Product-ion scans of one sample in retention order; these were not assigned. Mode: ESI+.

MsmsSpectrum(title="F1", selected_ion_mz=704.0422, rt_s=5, mz=[644.0151, 645.0181, 643.9142, 86.0891, 80.9486, 454.6698, 590.6386, 602.0137, 381.7368, 220.9395, 550.8086, 588.8265, 624.6303, 647.0039, 356.9647, 645.9616, 502.8684, 644.5760], i=[100.0, 26.5, 6.1, 5.0, 4.4, 4.3, 4.0, 3.9, 3.4, 3.2, 3.1, 3.1, 3.1, 3.1, 3.0, 2.9, 2.6, 2.5])

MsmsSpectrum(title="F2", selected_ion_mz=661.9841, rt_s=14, mz=[659.9857, 622.0288, 661.9937, 592.8090, 493.7942, 376.9014, 591.8166, 395.8703, 411.6620, 563.8085, 296.9395, 561.8473, 202.9881, 353.3311, 460.8699, 351.9652, 420.8006, 568.2256], i=[100.0, 50.9, 22.2, 10.4, 10.2, 10.0, 9.3, 8.8, 8.8, 8.6, 8.4, 8.1, 7.9, 7.7, 7.7, 7.5, 7.5, 7.5])

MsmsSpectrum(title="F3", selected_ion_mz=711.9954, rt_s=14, mz=[644.0099, 645.0180, 596.7653, 564.2758, 534.8379, 647.0349, 582.0190, 622.0285, 494.7761, 625.7745, 90.9758, 548.7769, 644.8141, 530.8251, 89.1125, 668.7485, 656.7018, 598.7483], i=[100.0, 16.3, 12.6, 12.3, 12.1, 12.1, 10.8, 9.6, 9.4, 8.9, 8.1, 8.1, 8.1, 7.9, 7.6, 7.6, 6.7, 6.4])

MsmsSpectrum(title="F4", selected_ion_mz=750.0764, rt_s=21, mz=[129.0519, 644.0087, 130.0552, 671.7716, 685.9866, 747.9291, 705.9766, 729.9445, 544.9086, 696.0141, 393.8893, 736.7950, 634.7889, 585.7376, 617.9105, 660.8646, 612.7073, 704.1071], i=[100.0, 21.3, 17.9, 6.2, 5.8, 5.1, 4.6, 4.5, 4.3, 4.3, 4.0, 3.8, 3.6, 3.4, 3.4, 3.1, 3.0, 3.0])

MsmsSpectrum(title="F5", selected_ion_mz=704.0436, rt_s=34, mz=[644.0101, 645.0108, 646.0128, 86.0924, 644.6740, 206.9140, 316.9429, 391.8280, 546.8420, 580.7621, 80.9457, 603.0290, 540.7866, 643.5277, 644.6371, 620.4478, 593.9617, 645.3842], i=[100.0, 15.7, 3.0, 2.8, 2.1, 2.0, 2.0, 1.9, 1.9, 1.9, 1.8, 1.8, 1.7, 1.7, 1.7, 1.6, 1.6, 1.6])

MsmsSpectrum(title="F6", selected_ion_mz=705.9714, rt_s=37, mz=[644.0153, 645.0135, 643.9466, 643.0671, 644.1777, 321.0060, 582.7910, 620.7891, 382.8779, 586.8516, 440.9126, 628.8629, 456.7975, 643.8382, 622.0262, 540.0056, 574.7588, 643.4969], i=[100.0, 16.0, 4.4, 3.6, 3.2, 2.9, 2.7, 2.7, 2.5, 2.5, 2.3, 2.3, 2.3, 2.2, 1.9, 1.9, 1.9, 1.8])

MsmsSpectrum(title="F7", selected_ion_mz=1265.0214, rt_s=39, mz=[644.0151, 645.0298, 880.6876, 800.6527, 877.3741, 581.0080, 1204.5713, 577.6933, 875.6730, 909.7050, 644.8936, 1136.4270, 1001.9728, 643.8497, 577.8226], i=[100.0, 19.9, 12.5, 8.7, 8.5, 7.2, 6.9, 6.5, 6.5, 6.3, 5.4, 5.4, 4.9, 4.7, 3.8])

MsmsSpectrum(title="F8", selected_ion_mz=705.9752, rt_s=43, mz=[644.0126, 645.0223, 705.9853, 647.0234, 603.0361, 646.7468, 643.8557, 412.8109, 644.1722, 600.8523, 359.0302, 646.0607, 466.8828, 539.7718, 703.9612, 82.9445, 530.8308, 540.2474], i=[100.0, 25.2, 11.3, 5.7, 3.3, 3.3, 2.7, 2.6, 2.6, 2.5, 2.4, 2.2, 2.0, 1.9, 1.9, 1.5, 1.4, 1.4])

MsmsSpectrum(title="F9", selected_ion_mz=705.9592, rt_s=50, mz=[644.0089, 645.0230, 658.8208, 646.0441, 607.8412, 383.0261, 643.8690, 602.0217, 656.7100, 201.0914, 603.0198, 644.9736, 554.8511, 685.9679], i=[100.0, 36.7, 4.5, 4.3, 3.7, 3.3, 3.3, 3.2, 3.2, 2.7, 2.7, 2.5, 2.4, 2.4])

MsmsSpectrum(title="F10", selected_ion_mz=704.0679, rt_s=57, mz=[644.0097, 645.0182, 84.0799, 602.0203, 643.9103, 521.3941, 322.8569, 496.8686, 301.2137, 644.5411, 435.1604, 646.0046, 685.9613, 80.9516, 350.8874, 582.0054, 362.0037, 504.2745], i=[100.0, 13.1, 6.3, 3.6, 3.6, 3.4, 2.8, 2.8, 2.6, 2.6, 2.6, 2.6, 2.4, 2.3, 2.3, 2.3, 2.3, 2.3])

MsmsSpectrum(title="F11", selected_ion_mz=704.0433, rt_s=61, mz=[644.0099, 645.0186, 646.0237, 101.0279, 644.1395, 643.3958, 492.9001, 625.7440, 647.0299, 626.9175, 365.8867, 566.8438, 635.0214, 643.8591, 643.9346, 644.7038, 603.0170, 575.0989], i=[100.0, 15.0, 2.9, 2.8, 2.7, 2.0, 1.9, 1.8, 1.8, 1.8, 1.5, 1.5, 1.4, 1.4, 1.4, 1.4, 1.3, 1.2])

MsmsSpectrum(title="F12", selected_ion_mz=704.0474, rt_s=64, mz=[644.0102, 645.0261, 249.9578, 646.0178, 602.0242, 510.0339, 436.9889, 685.9651, 84.9077, 643.4696, 418.8642, 601.8396, 621.8421, 639.9752, 416.8291, 644.1526, 643.7013, 643.9152], i=[100.0, 16.8, 7.1, 6.3, 3.3, 3.1, 3.1, 2.5, 2.4, 2.2, 2.1, 2.1, 2.1, 1.8, 1.7, 1.7, 1.6, 1.6])

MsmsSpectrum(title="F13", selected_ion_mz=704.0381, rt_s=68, mz=[644.0157, 645.0109, 512.1566, 643.9012, 220.9406, 273.0152, 622.0252, 343.9862, 646.0198, 418.8395, 623.0411, 321.8111, 639.9675, 506.8337, 602.0210, 586.7534, 499.9127, 572.9825], i=[100.0, 26.2, 3.8, 3.3, 3.2, 3.2, 3.0, 2.9, 2.6, 2.5, 2.2, 2.1, 2.1, 2.0, 1.9, 1.9, 1.6, 1.6])

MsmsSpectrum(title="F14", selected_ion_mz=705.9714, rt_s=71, mz=[644.0123, 645.0049, 705.9747, 643.9437, 644.9475, 583.0186, 602.0260, 480.9170, 647.9486, 487.1918, 639.1091, 647.0280, 448.8384, 530.7579, 544.8552, 642.9897, 175.0335, 647.6667], i=[100.0, 17.9, 17.7, 6.8, 3.7, 3.1, 3.0, 3.0, 3.0, 2.8, 2.7, 2.7, 2.6, 2.4, 2.4, 2.3, 2.3, 2.2])

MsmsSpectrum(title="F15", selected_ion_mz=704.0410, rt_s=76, mz=[644.0090, 645.0175, 643.9254, 646.0085, 84.0770, 602.0225, 685.9799, 84.9112, 611.2670, 644.3577, 402.8573, 86.0957, 360.9112, 603.0319, 643.5645, 226.9487, 544.3847, 565.7180], i=[100.0, 11.6, 5.6, 5.1, 3.5, 3.4, 2.9, 2.5, 2.2, 2.1, 2.0, 1.9, 1.8, 1.8, 1.8, 1.7, 1.7, 1.7])

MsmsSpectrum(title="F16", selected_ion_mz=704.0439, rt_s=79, mz=[644.0121, 645.0105, 643.5377, 544.3027, 88.0769, 362.1661, 82.9449, 635.8528, 86.0954, 600.7653, 644.5616, 532.7933, 570.7434, 84.9089, 646.0298, 623.0363, 585.8176, 602.0092], i=[100.0, 22.3, 2.5, 2.1, 1.9, 1.9, 1.8, 1.7, 1.6, 1.4, 1.4, 1.4, 1.4, 1.3, 1.3, 1.3, 1.2, 1.2])

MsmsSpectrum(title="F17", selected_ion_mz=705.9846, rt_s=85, mz=[644.0074, 645.0049, 705.9841, 646.0231, 621.9829, 438.8404, 648.4961, 630.8420, 300.9910, 546.8809, 675.8179, 84.9554, 644.8281, 558.7374, 622.0211, 549.1690, 646.2732], i=[100.0, 17.9, 14.8, 8.7, 4.2, 3.6, 3.6, 3.2, 3.1, 3.1, 3.1, 3.0, 2.8, 2.5, 2.1, 1.7, 1.7])

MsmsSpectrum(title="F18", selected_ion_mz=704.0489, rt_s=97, mz=[644.0147, 645.0195, 602.0226, 380.9452, 532.7476, 438.8410, 644.6482, 288.9300, 644.9526, 424.6610, 332.7607, 591.3588, 373.9565, 613.9365, 293.8865, 466.8656, 643.6674, 643.8881], i=[100.0, 11.7, 6.1, 4.3, 3.9, 3.2, 3.2, 3.1, 3.0, 2.7, 2.6, 2.6, 2.6, 2.6, 2.5, 2.4, 2.1, 2.1])

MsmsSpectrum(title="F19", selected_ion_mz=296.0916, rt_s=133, mz=[296.0929, 250.9472, 236.0705, 268.0961, 168.0805, 279.2434, 226.9228, 200.0353, 232.9259], i=[100.0, 12.8, 11.8, 11.2, 10.8, 8.8, 8.1, 6.4, 5.4])

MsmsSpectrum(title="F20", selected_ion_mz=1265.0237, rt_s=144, mz=[644.0068, 645.0280, 247.0566, 1191.0851, 1067.2394, 1166.8113, 886.7473, 643.2162, 646.0299, 226.9538, 1121.3999, 644.3327, 1088.9102, 887.2819, 1179.7255, 560.1537, 1061.7399, 1172.5214], i=[100.0, 12.1, 10.3, 8.0, 7.8, 7.8, 7.2, 7.0, 7.0, 6.7, 6.2, 5.2, 5.2, 4.9, 4.9, 4.7, 4.7, 4.7])

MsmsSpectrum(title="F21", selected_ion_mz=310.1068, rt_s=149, mz=[310.1100, 282.0746, 238.0880, 258.8687, 210.0565, 283.0781, 293.0258, 211.0956, 155.0224, 210.0892, 219.8656, 182.0561, 281.1935], i=[100.0, 31.7, 10.0, 7.6, 6.5, 6.3, 6.0, 5.7, 5.0, 5.0, 4.1, 3.8, 3.6])

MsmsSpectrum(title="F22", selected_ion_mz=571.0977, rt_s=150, mz=[301.0734, 302.0762, 293.0138, 295.0163, 532.9747, 319.0867, 208.0103, 303.0505, 389.0940, 316.0042, 308.9743, 335.1583, 545.1417, 342.0723, 343.9740, 226.0099, 280.0935, 509.1632], i=[100.0, 24.7, 14.2, 6.1, 2.6, 2.5, 2.4, 2.4, 2.3, 2.3, 2.2, 2.1, 2.1, 2.0, 2.0, 1.8, 1.7, 1.7])

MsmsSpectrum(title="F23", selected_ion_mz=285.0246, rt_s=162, mz=[156.0107, 108.0443, 157.0139, 130.0164, 92.0503, 109.0490, 155.9685, 158.0113, 132.0091, 92.9328, 174.9999, 231.9854, 177.9446], i=[100.0, 9.7, 7.0, 4.0, 3.6, 1.9, 1.6, 1.6, 1.3, 1.2, 1.1, 1.1, 1.0])

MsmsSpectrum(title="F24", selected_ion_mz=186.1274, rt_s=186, mz=[163.1152, 181.1229, 164.1199, 145.1022, 144.9925, 171.0417, 143.0865, 75.0249, 90.0463, 182.1105, 127.0926, 83.0870, 99.0627, 117.0746, 162.9078], i=[100.0, 29.0, 27.3, 24.4, 21.3, 13.9, 8.1, 7.7, 7.4, 7.4, 7.2, 6.9, 6.9, 6.5, 6.2])

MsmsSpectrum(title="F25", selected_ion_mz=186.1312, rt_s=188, mz=[163.1134, 145.1062, 127.0914, 186.1339, 181.1247, 77.0024, 135.0835, 75.0235, 95.0148, 99.0618, 181.0179, 107.0514, 145.0233, 182.1293, 145.0845, 144.9875], i=[100.0, 36.7, 34.1, 22.6, 14.9, 7.5, 6.7, 6.0, 6.0, 5.2, 5.2, 4.8, 4.8, 4.2, 4.0, 3.2])

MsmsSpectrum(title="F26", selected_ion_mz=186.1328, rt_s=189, mz=[163.1141, 181.1211, 164.1144, 75.0253, 145.1010, 186.1303, 127.0925, 163.0029, 93.0349, 76.0276, 146.1059, 181.0128, 132.9677, 143.9616, 79.0189, 144.9741, 145.0600], i=[100.0, 40.6, 25.7, 25.4, 22.3, 20.9, 13.1, 11.4, 11.2, 9.3, 9.3, 8.8, 8.3, 8.3, 6.7, 5.9, 4.0])

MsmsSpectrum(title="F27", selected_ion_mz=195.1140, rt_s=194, mz=[195.1155, 170.9828, 139.0529, 177.7953, 119.0250, 137.0578, 133.9665], i=[100.0, 14.2, 11.6, 9.1, 7.0, 6.6, 4.9])

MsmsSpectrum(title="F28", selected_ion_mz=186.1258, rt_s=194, mz=[163.1152, 181.1251, 172.1692, 145.1131, 75.0250, 127.0838, 162.9977, 128.0949, 142.9177, 89.0434, 168.1216, 144.9918, 164.1154, 186.1271], i=[100.0, 36.2, 15.0, 14.1, 11.7, 11.0, 10.7, 10.1, 10.1, 9.8, 9.8, 8.6, 8.6, 7.4])

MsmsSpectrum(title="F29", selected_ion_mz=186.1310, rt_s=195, mz=[163.1154, 181.1257, 186.1296, 127.0915, 145.1018, 164.1140, 164.0986, 147.0841, 163.0548, 75.0244, 146.0320, 84.9600, 135.9482, 121.0665, 128.0906, 182.1321, 144.8394, 145.1635], i=[100.0, 30.1, 15.7, 14.2, 12.8, 9.5, 8.8, 5.9, 5.9, 5.6, 5.1, 4.7, 4.3, 4.1, 3.7, 3.7, 3.1, 3.1])

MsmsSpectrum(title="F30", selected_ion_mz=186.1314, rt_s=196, mz=[163.1143, 145.1027, 127.0938, 181.1225, 107.0512, 109.0487, 163.0023, 146.1018, 98.9715, 163.9656], i=[100.0, 38.9, 31.3, 12.2, 11.5, 8.6, 7.4, 6.0, 5.3, 4.3])

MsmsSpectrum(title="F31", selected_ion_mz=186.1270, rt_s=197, mz=[163.1139, 181.1254, 145.1029, 164.1134, 127.0916, 122.0690, 75.0238, 164.0633, 111.0501, 107.0506, 95.0144, 165.1113, 182.1289, 162.9916], i=[100.0, 53.7, 22.3, 11.9, 11.1, 7.5, 6.7, 6.6, 6.0, 5.7, 5.0, 5.0, 4.5, 4.0])

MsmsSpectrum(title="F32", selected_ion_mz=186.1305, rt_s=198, mz=[163.1147, 181.1257, 186.1285, 93.0383, 145.1018, 161.0723, 121.0693, 146.1023, 89.0382, 127.0913, 164.1148, 183.1260, 79.0191, 162.9806, 163.8846, 118.9421, 103.0560, 84.9550], i=[100.0, 48.4, 18.0, 16.1, 12.7, 10.2, 8.1, 7.7, 7.3, 7.3, 7.3, 6.9, 6.5, 6.5, 6.0, 5.6, 5.0, 4.4])

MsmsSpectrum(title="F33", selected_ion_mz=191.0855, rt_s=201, mz=[191.0850, 165.0768, 137.0583, 123.9740, 132.9598, 150.0164, 187.0374, 97.8684], i=[100.0, 3.9, 3.5, 3.4, 3.0, 2.1, 2.0, 1.6])

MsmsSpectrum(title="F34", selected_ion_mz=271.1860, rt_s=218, mz=[271.1891, 195.1359, 156.0114, 255.1588, 219.8833], i=[100.0, 15.3, 7.4, 3.8, 3.4])

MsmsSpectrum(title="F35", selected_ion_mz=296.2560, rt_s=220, mz=[296.2556, 196.8606, 186.9831, 139.0707, 83.0220, 113.9838, 279.2377, 277.0579, 254.9224], i=[100.0, 10.5, 9.6, 7.5, 6.8, 6.8, 6.6, 5.7, 4.6])

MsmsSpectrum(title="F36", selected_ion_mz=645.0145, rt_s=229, mz=[645.0197, 322.9900, 169.9532, 566.7231, 587.0016, 463.2635, 574.0347, 601.7348, 556.3433, 526.8177], i=[100.0, 52.7, 38.5, 30.8, 28.6, 27.5, 24.2, 24.2, 20.9, 19.8])

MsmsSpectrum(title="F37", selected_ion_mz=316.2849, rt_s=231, mz=[316.2897, 256.2650, 217.2353, 139.0157, 218.1969, 213.8728, 194.9325, 257.2612, 230.2496], i=[100.0, 16.4, 7.8, 7.1, 6.0, 4.9, 4.7, 4.2, 3.8])

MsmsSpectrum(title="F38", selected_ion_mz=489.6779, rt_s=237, mz=[489.6778, 342.1169, 333.1121, 268.0956, 328.1014, 343.1206, 314.0866, 319.0971, 298.0737, 280.0641, 269.0995, 334.1120, 344.1142, 316.0863, 329.1060, 370.0965, 212.1062, 388.1054], i=[100.0, 92.9, 33.1, 20.5, 17.3, 10.3, 5.8, 5.5, 4.6, 4.2, 3.9, 3.7, 2.6, 2.3, 2.3, 2.1, 2.1, 1.9])

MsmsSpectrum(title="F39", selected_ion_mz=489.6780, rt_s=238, mz=[342.1168, 489.6789, 333.1122, 268.0955, 328.1019, 343.1175, 319.0939, 316.0834, 314.0854, 280.0663, 269.1007, 298.0762, 388.1043, 370.0952, 334.1093, 342.0644, 305.0804, 344.1164], i=[100.0, 90.4, 26.0, 25.9, 14.9, 7.8, 7.4, 6.4, 4.3, 4.3, 3.8, 3.6, 3.2, 3.2, 2.6, 2.2, 2.1, 2.1])

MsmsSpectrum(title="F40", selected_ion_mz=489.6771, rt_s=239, mz=[342.1173, 489.6781, 333.1136, 268.0931, 343.1186, 319.0966, 329.1089, 298.0763, 314.0891, 240.0699, 333.3178, 328.1039, 316.0847, 328.0685, 344.1216, 388.1040, 280.0666, 347.1857], i=[100.0, 96.5, 18.0, 13.3, 12.9, 10.2, 9.5, 8.4, 7.3, 7.2, 6.6, 6.2, 5.0, 4.6, 4.6, 4.5, 4.0, 4.0])

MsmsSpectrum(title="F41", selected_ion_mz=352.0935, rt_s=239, mz=[342.1173, 333.1142, 328.1045, 314.0876, 298.0701, 316.0826, 343.1171, 280.0655, 258.0779, 319.0961, 319.7794, 257.0815, 343.0792, 270.9735, 315.0846, 241.0711, 329.0964, 174.0527], i=[100.0, 30.2, 21.1, 13.2, 11.1, 9.3, 8.8, 8.5, 7.7, 6.6, 6.2, 5.8, 5.8, 5.1, 5.0, 4.9, 4.7, 4.6])

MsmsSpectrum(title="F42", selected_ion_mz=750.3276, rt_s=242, mz=[336.1195, 437.1962, 337.1212, 202.9431, 631.0284, 338.1264, 162.9985, 182.8905, 524.7530, 733.8297, 489.0945, 672.9537, 434.1555, 666.1771, 631.1050, 339.1289, 276.9111, 324.2878], i=[100.0, 24.8, 22.8, 5.4, 5.3, 4.5, 4.3, 4.3, 4.1, 4.0, 3.9, 3.9, 3.6, 3.6, 3.3, 3.1, 3.0, 3.0])

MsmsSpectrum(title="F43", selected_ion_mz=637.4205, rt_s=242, mz=[336.1236, 337.1209, 573.8953, 464.0205, 325.1580, 481.2644, 215.1305, 263.9019, 336.0799, 373.8336, 539.1036, 360.7604, 609.9849, 635.4163, 454.9034, 323.1176, 471.0174, 313.8668], i=[100.0, 25.0, 16.0, 11.7, 11.1, 10.5, 10.2, 10.2, 9.9, 9.9, 9.9, 9.6, 9.6, 9.6, 9.3, 9.0, 9.0, 7.8])

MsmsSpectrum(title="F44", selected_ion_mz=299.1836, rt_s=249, mz=[299.1809, 253.1341, 254.1785, 272.2581, 216.9725, 210.8899], i=[100.0, 10.9, 8.7, 7.8, 7.5, 5.0])

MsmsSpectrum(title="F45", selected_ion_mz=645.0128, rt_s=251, mz=[645.0145, 603.9762, 314.8479, 331.2736, 449.2165, 513.0255, 525.0272, 545.2365, 584.8030, 624.9271, 643.3316, 542.6923, 399.1262, 501.8813, 605.3442], i=[100.0, 58.6, 54.3, 47.1, 47.1, 42.9, 42.9, 42.9, 40.0, 35.7, 34.3, 31.4, 30.0, 28.6, 22.9])

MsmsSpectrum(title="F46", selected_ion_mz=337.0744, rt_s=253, mz=[125.0101, 332.2235, 270.9747, 139.0317, 283.9864, 335.2974, 271.0525, 248.2105, 178.1319, 251.9187, 330.9134, 210.8545], i=[100.0, 82.6, 71.7, 69.6, 67.4, 67.4, 65.2, 60.8, 47.8, 47.8, 41.3, 36.9])

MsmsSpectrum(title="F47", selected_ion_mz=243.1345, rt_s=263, mz=[243.1346, 99.1092, 177.1698, 83.0215, 184.8741, 121.9904], i=[100.0, 6.1, 5.7, 5.3, 4.8, 4.3])

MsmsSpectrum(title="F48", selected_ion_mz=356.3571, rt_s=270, mz=[331.2947, 295.2812, 113.0762, 338.3447, 155.1485, 331.3271, 315.1762, 331.2590, 93.0374, 350.3225, 83.0111, 318.9927, 263.2410, 77.0070, 162.9010, 332.3239, 276.8665, 288.9460], i=[100.0, 75.0, 71.8, 68.7, 62.5, 56.2, 54.7, 54.7, 50.0, 50.0, 48.4, 46.9, 45.3, 43.8, 43.8, 43.8, 42.2, 42.2])

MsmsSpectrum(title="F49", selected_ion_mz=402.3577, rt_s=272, mz=[402.3616, 283.2628, 284.2713, 360.0854, 353.0363, 378.0078, 169.0855, 305.9819, 233.0193, 226.9536, 184.8833, 116.9628, 400.2573, 378.7924, 113.0951, 373.1301, 317.0412, 367.9948], i=[100.0, 50.0, 16.8, 10.5, 9.2, 9.0, 8.7, 8.7, 8.3, 8.1, 7.8, 7.4, 7.0, 6.7, 5.6, 5.6, 5.4, 5.4])

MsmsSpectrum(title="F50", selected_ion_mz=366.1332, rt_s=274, mz=[285.1156, 184.8906, 170.9088, 323.9157, 343.8394, 304.9252, 187.1631], i=[100.0, 94.8, 87.9, 62.1, 51.7, 37.9, 34.5])

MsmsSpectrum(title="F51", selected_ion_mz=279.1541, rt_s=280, mz=[149.0239, 150.0239, 123.0882, 191.0857, 167.0384, 208.1140, 277.2050, 262.2213, 256.9533], i=[100.0, 19.2, 13.3, 10.7, 10.4, 8.8, 7.1, 6.2, 5.2])

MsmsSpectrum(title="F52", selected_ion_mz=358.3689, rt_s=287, mz=[358.3676, 333.2991, 85.1011, 356.3593, 232.8493, 349.0140, 83.0211, 123.0109, 334.1581, 151.1086, 271.1302, 320.0935, 268.2947, 135.0439, 340.3620, 332.3738], i=[100.0, 11.2, 7.5, 7.3, 6.5, 6.5, 6.3, 6.3, 6.3, 5.9, 5.7, 4.9, 4.3, 4.1, 4.1, 3.3])

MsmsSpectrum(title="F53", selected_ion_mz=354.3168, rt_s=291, mz=[331.3030, 354.3197, 332.3042, 313.2817, 97.0998, 101.0409, 77.0064, 125.0651, 125.1351, 133.0828, 145.1191, 99.1210, 212.1431, 350.3206, 352.1858, 89.0417, 333.3011, 80.9479], i=[100.0, 57.3, 28.8, 22.7, 18.6, 14.0, 11.2, 10.4, 10.4, 10.4, 10.4, 9.9, 9.9, 9.0, 9.0, 8.8, 8.8, 7.9])

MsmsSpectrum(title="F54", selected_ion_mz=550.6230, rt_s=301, mz=[550.6268, 221.1189, 309.1663, 548.0472, 286.8450, 510.6542, 407.8506, 488.7364, 246.1311, 192.9996, 224.9190, 240.9674, 243.8419, 371.2247, 355.8492, 354.7905, 507.0981, 368.7992], i=[100.0, 13.6, 13.6, 11.5, 11.2, 11.2, 9.5, 9.2, 8.9, 8.6, 8.6, 8.6, 8.6, 8.6, 8.3, 8.0, 7.4, 7.1])

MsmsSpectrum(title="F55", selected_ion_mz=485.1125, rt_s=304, mz=[485.1158, 483.4309, 357.1732, 396.1058, 441.8517, 297.2465, 216.9223, 465.3742, 383.1407, 417.2906, 193.1214, 427.2465, 318.8011, 314.7675, 301.0583, 302.0564, 285.0587, 427.8973], i=[100.0, 6.0, 5.7, 5.4, 5.4, 5.2, 5.0, 4.8, 4.3, 4.3, 4.1, 4.1, 3.8, 3.6, 3.3, 3.1, 2.9, 2.9])

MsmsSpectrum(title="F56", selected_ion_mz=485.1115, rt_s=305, mz=[485.1157, 286.9984, 463.1153, 283.1716, 483.2641, 140.9039, 193.1230, 429.1200, 371.1600, 375.8103, 413.4193, 353.7622, 410.8049, 290.9425, 373.0792, 466.3815, 359.0725, 351.1904], i=[100.0, 9.3, 6.7, 6.6, 6.6, 5.8, 5.4, 5.4, 5.0, 5.0, 4.8, 4.3, 4.0, 3.8, 3.8, 3.8, 3.7, 3.5])

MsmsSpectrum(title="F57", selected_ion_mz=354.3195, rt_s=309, mz=[331.3034, 313.2950, 354.3203, 117.0705, 101.0429, 332.3026, 295.2787, 115.9613, 170.1470, 125.1299, 77.0083, 331.8322, 279.8881, 338.3358, 122.0673, 329.9097, 100.0739, 131.0831], i=[100.0, 69.2, 63.0, 51.9, 28.6, 22.4, 20.2, 16.8, 15.2, 13.4, 12.1, 12.1, 11.8, 11.8, 11.5, 11.2, 10.9, 10.9])

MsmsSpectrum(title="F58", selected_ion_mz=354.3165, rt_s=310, mz=[331.3024, 354.3205, 313.2910, 131.0901, 349.3132, 113.0773, 332.3095, 338.3444, 117.0717, 95.0152, 295.2805, 331.2655, 77.0023, 101.0433, 127.0953, 248.2158, 244.8642, 87.0229], i=[100.0, 32.0, 17.2, 14.7, 13.9, 13.5, 13.5, 13.0, 9.0, 7.4, 6.6, 6.3, 6.2, 6.1, 5.4, 4.9, 4.8, 4.6])

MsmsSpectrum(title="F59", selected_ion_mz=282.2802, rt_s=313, mz=[282.2824, 95.0850, 247.2405, 111.0793, 97.0632, 140.1127, 280.1133, 125.0958, 109.0973, 205.1955, 265.2644, 121.0941, 191.1763, 129.1068, 241.2360, 137.1336, 207.2085, 213.2028], i=[100.0, 19.9, 16.9, 15.4, 15.1, 12.1, 10.8, 10.6, 10.3, 10.3, 10.3, 10.1, 10.1, 9.8, 9.8, 9.6, 9.1, 9.1])

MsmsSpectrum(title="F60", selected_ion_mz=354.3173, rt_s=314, mz=[331.3016, 313.2932, 354.3203, 77.0037, 75.0265, 147.0816, 131.0858, 295.2826, 314.2967, 293.2591, 349.3102, 121.1062, 195.1535, 313.2604, 121.0692, 251.2540, 315.2706, 107.0466], i=[100.0, 88.0, 62.9, 25.4, 25.1, 15.6, 15.0, 14.0, 13.0, 10.8, 8.5, 8.0, 7.5, 7.3, 6.8, 6.3, 6.3, 6.1])

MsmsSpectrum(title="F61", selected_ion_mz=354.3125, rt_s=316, mz=[331.3026, 313.2917, 354.3155, 314.2950, 332.3148, 131.0911, 135.0815, 147.0774, 95.0165, 350.3176, 77.0046, 129.0697, 167.1147, 352.3657, 127.0896, 80.9456, 185.8911, 232.2217], i=[100.0, 38.8, 34.6, 18.3, 17.3, 10.8, 9.5, 9.1, 8.8, 8.8, 8.0, 7.8, 7.2, 6.5, 5.7, 5.1, 5.0, 5.0])

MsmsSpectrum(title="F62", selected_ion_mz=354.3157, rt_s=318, mz=[331.3044, 313.2896, 354.3106, 349.3170, 332.3045, 127.0899, 350.3123, 145.1037, 331.2503, 75.0241, 117.0733, 131.0856, 314.2961, 295.2811, 101.0413, 283.9850, 334.8054, 315.2910], i=[100.0, 77.1, 66.1, 35.4, 28.9, 22.3, 21.7, 19.9, 19.3, 18.8, 17.0, 14.3, 14.0, 13.4, 11.6, 11.6, 11.0, 10.4])

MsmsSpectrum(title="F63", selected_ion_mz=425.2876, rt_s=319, mz=[425.2876, 205.1086, 373.3427, 380.8394, 257.8290, 259.0501, 292.3235, 358.1417, 212.9764, 327.8545, 351.3579, 364.7888, 379.2136, 345.7980, 204.1283, 326.7989, 361.0672, 232.8797], i=[100.0, 13.0, 10.0, 9.7, 9.4, 9.1, 9.1, 9.1, 8.9, 8.9, 8.9, 8.9, 8.9, 8.6, 7.2, 6.9, 6.9, 6.6])

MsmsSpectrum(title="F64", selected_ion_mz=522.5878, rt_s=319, mz=[298.3464, 145.1194, 400.2654, 463.1792, 384.0400, 449.8684, 317.1923, 180.1000, 223.0941, 331.3068, 371.8427, 395.7953, 192.9952, 353.9388, 505.3365, 353.2161], i=[100.0, 97.1, 94.2, 94.2, 88.6, 88.6, 82.9, 80.0, 77.1, 71.4, 60.0, 60.0, 57.1, 57.1, 54.3, 51.4])

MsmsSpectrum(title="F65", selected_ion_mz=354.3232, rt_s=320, mz=[331.3033, 354.3201, 313.2866, 332.3055, 131.0871, 147.0802, 117.0715, 145.1047, 314.2990, 77.0063, 295.2824, 257.2263, 111.0618, 349.3069, 107.9673, 349.2860, 141.1635, 272.2666], i=[100.0, 57.1, 20.6, 18.1, 15.4, 14.8, 9.7, 8.1, 7.0, 6.5, 5.5, 5.2, 4.9, 4.5, 4.4, 4.4, 4.2, 4.2])

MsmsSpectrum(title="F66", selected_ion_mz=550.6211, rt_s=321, mz=[516.2045, 393.9328, 548.2966, 465.1984, 249.9218, 408.7195, 295.2989, 385.3428, 253.2158, 299.3508, 395.2037, 422.9666, 345.7959, 406.1872, 398.1332, 493.2477, 98.9182, 511.4092], i=[100.0, 79.2, 77.1, 75.0, 72.9, 72.9, 68.8, 68.8, 64.6, 64.6, 62.5, 62.5, 60.4, 60.4, 58.4, 58.4, 52.1, 47.9])

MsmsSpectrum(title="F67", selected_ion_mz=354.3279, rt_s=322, mz=[331.3021, 313.2910, 332.3047, 103.0561, 131.0896, 77.0048, 75.0254, 99.0593, 295.2832, 349.3077, 129.0721, 117.0725, 147.0842, 83.0210, 129.0910, 308.8973, 87.0270, 90.9742], i=[100.0, 46.3, 19.1, 16.2, 15.5, 14.3, 13.6, 12.8, 12.8, 10.9, 10.6, 9.3, 8.8, 6.9, 6.6, 6.4, 6.2, 6.1])

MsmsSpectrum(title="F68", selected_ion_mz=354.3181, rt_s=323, mz=[331.3037, 354.3179, 313.2925, 332.3060, 131.0884, 135.0817, 117.0730, 314.3028, 149.0976, 294.2682, 349.3053, 95.0135, 90.9731, 99.1158, 147.0883, 185.1799, 349.8585, 180.1223], i=[100.0, 45.4, 43.8, 28.6, 27.1, 10.3, 9.6, 9.6, 7.5, 7.5, 7.2, 7.0, 6.0, 5.9, 5.9, 5.9, 5.8, 5.6])

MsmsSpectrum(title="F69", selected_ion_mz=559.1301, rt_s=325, mz=[559.1319, 373.0963, 357.0688, 139.0722, 223.0971, 301.0556, 223.8891, 371.1014, 383.2980, 225.0660, 497.2827, 372.0259, 286.0151, 374.0916, 355.0349, 556.5120, 287.0078, 556.3320], i=[100.0, 7.0, 4.9, 3.3, 3.3, 2.7, 2.7, 2.7, 2.7, 2.6, 2.6, 2.5, 2.3, 2.3, 2.1, 2.1, 2.1, 1.9])

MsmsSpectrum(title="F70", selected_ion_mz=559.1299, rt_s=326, mz=[559.1298, 557.4449, 223.0652, 303.2189, 255.7829, 492.0117, 528.7110, 121.0267, 80.9492, 225.0547, 371.1005, 98.9583, 298.0825, 192.9936, 373.0919, 335.7206, 249.1502, 281.0663], i=[100.0, 8.7, 8.2, 7.8, 7.7, 7.0, 7.0, 6.5, 6.3, 6.3, 6.3, 6.0, 6.0, 5.5, 5.5, 5.2, 5.0, 5.0])

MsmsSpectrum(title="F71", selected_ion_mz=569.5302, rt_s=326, mz=[569.5348, 567.6376, 332.2525, 301.2168, 210.0801, 471.9023, 525.3910, 314.9740, 364.0086, 528.9473, 239.2301, 371.1533, 249.8601, 457.1078, 523.1587, 346.8708, 461.1525, 331.2156], i=[100.0, 21.3, 12.8, 10.2, 9.7, 9.7, 9.4, 9.1, 9.1, 9.1, 8.8, 8.5, 8.2, 8.2, 8.2, 7.7, 7.7, 7.4])

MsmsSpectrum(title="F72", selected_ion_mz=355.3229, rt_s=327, mz=[331.3053, 355.3243, 313.2987, 332.3103, 77.0044, 333.3046, 95.0152, 349.3064, 149.0995, 131.0857, 147.0797, 95.0841, 353.2860, 93.0368, 117.0713, 314.3048, 271.2462, 158.9666], i=[100.0, 26.1, 23.0, 22.7, 20.1, 14.7, 13.3, 13.0, 11.0, 10.7, 8.8, 8.3, 8.3, 8.0, 8.0, 8.0, 7.7, 7.1])

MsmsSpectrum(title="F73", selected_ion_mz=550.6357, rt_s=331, mz=[550.6293, 298.3461, 299.3451, 184.8903, 328.0212, 358.1843, 464.8997, 506.2384, 418.6974, 349.1626, 212.1138, 494.0077, 467.3954, 487.5425, 286.8033, 291.1642, 313.2046, 299.1200], i=[100.0, 12.7, 11.8, 7.8, 6.5, 6.5, 6.5, 6.0, 5.5, 5.1, 4.9, 4.9, 4.7, 4.7, 4.5, 4.5, 4.5, 4.4])

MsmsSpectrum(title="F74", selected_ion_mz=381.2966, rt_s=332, mz=[381.3012, 338.3413, 80.9511, 379.2728, 172.9908, 323.1507, 359.3451, 224.1127, 344.3448, 370.7166, 249.9135, 352.2117, 153.0087, 331.7971, 253.1024, 379.1496, 237.2181, 322.3098], i=[100.0, 19.9, 16.5, 14.2, 13.9, 12.7, 11.7, 11.1, 11.1, 10.4, 10.1, 10.1, 9.8, 9.2, 8.2, 8.2, 7.6, 7.3])

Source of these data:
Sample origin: Homo sapiens
Instrument: maXis
Study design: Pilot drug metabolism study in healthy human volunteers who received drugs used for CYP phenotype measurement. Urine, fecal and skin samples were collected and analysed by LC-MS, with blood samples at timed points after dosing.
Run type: standard
Dataset: DrugMetabolism
MassIVE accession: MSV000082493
